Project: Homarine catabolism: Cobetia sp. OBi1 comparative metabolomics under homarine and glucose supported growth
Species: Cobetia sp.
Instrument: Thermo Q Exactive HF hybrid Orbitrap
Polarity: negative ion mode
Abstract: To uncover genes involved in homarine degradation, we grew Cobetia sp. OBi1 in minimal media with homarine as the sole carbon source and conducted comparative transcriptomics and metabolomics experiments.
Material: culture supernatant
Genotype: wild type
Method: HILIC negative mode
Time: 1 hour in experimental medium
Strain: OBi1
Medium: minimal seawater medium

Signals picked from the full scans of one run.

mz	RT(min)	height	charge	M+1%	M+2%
107.037	11.06	8.9e4	-	-	-
490.035	11.06	7.8e4	-	-	-
162.959	11.07	1.1e5	-	-	-
283.630	11.07	1.0e5	-	-	-
101.035	11.07	8.2e4	-	-	-
122.024	11.09	2.1e5	-	-	-
227.129	11.09	1.4e5	-	-	-
297.154	11.09	9.1e4	-	-	-
122.967	11.09	8.5e4	-	-	-
136.936	11.09	6.8e4	-	-	-
99.008	11.09	5.2e4	-	-	-
61.001	11.10	3.5e5	-	-	-
146.024	11.10	8.7e4	-	-	-
129.030	11.10	7.7e4	-	-	-
134.972	11.10	5.6e4	-	-	-
162.078	11.13	8.3e4	-	-	-
397.989	11.15	1.1e5	-	-	-
227.202	11.16	7.7e4	-	-	-
104.034	11.18	8.1e4	-	-	-
157.051	11.19	4.9e5	-	-	-
133.051	11.19	4.6e5	-	-	-
90.009	11.19	3.4e5	-	-	-
177.078	11.19	2.7e5	-	-	-
144.056	11.19	2.6e5	-	-	-
172.062	11.19	2.2e5	-	-	-
202.073	11.19	2.1e5	-	-	-
190.073	11.19	1.9e5	-	-	-
210.079	11.19	1.8e5	-	-	-
183.067	11.19	1.6e5	-	-	-
200.094	11.19	1.5e5	-	-	-
228.089	11.19	1.4e5	-	-	-
119.061	11.19	1.1e5	-	-	-
135.067	11.19	8.7e4	-	-	-
243.100	11.19	7.9e4	-	-	-
473.283	11.19	5.5e4	-	-	-
150.067	11.21	5.0e5	-	-	-
95.024	11.21	5.0e5	-	-	-
159.067	11.21	4.8e5	-	-	-
111.055	11.21	4.6e5	-	-	-
186.078	11.21	4.2e5	-	-	-
107.024	11.21	4.0e5	-	-	-
124.051	11.21	4.0e5	-	-	-
65.997	11.21	3.8e5	-	-	-
147.067	11.21	3.6e5	-	-	-
108.019	11.21	3.6e5	-	-	-
138.066	11.21	3.4e5	-	-	-
97.040	11.21	3.2e5	-	-	-
99.019	11.21	3.1e5	-	-	-
162.067	11.21	2.9e5	-	-	-
67.029	11.21	2.6e5	-	-	-
121.040	11.21	2.5e5	-	-	-
189.078	11.21	2.4e5	-	-	-
108.056	11.21	2.4e5	-	-	-
69.008	11.21	2.2e5	-	-	-
173.083	11.21	2.1e5	-	-	-
135.056	11.21	1.8e5	-	-	-
164.082	11.21	1.6e5	-	-	-
165.078	11.21	1.4e5	-	-	-
160.062	11.21	1.3e5	-	-	-
134.072	11.21	1.3e5	-	-	-
127.050	11.21	1.3e5	-	-	-
185.083	11.21	1.2e5	-	-	-
72.992	11.21	6.9e4	-	-	-
147.049	11.23	2.4e5	-	-	-
320.012	11.23	1.7e5	-	-	-
206.163	11.23	9.7e4	-	-	-
117.091	11.23	5.5e4	-	-	-
128.034	11.24	5.1e5	-	-	-
168.027	11.24	2.5e5	-	-	-
216.922	11.24	6.0e4	-	-	-
123.931	11.27	6.2e4	-	-	-
124.000	11.29	5.5e4	-	-	-
155.059	11.29	5.3e4	-	-	-
227.128	11.30	1.2e5	-	-	-
297.154	11.32	6.9e4	-	-	-
122.035	11.34	5.0e5	-	-	-
66.009	11.34	3.2e5	-	-	-
177.078	11.34	2.8e5	-	-	-
144.056	11.34	2.7e5	-	-	-
90.009	11.34	2.7e5	-	-	-
93.008	11.34	2.4e5	-	-	-
116.025	11.34	1.9e5	-	-	-
146.035	11.34	1.6e5	-	-	-
161.083	11.34	1.5e5	-	-	-
216.089	11.34	1.5e5	-	-	-
166.062	11.34	1.5e5	-	-	-
108.039	11.34	1.4e5	-	-	-
135.056	11.34	1.4e5	-	-	-
225.089	11.34	1.1e5	-	-	-
150.030	11.34	1.1e5	-	-	-
110.024	11.34	9.5e4	-	-	-
179.057	11.34	8.2e4	-	-	-
152.035	11.34	7.7e4	-	-	-
343.996	11.35	1.6e5	-	-	-
234.933	11.35	1.4e5	-	-	-
200.058	11.35	7.3e4	-	-	-
406.903	11.37	1.1e5	-	-	-
159.011	11.37	7.7e4	-	-	-
188.939	11.37	6.3e4	-	-	-
155.946	11.38	3.2e5	-	-	-
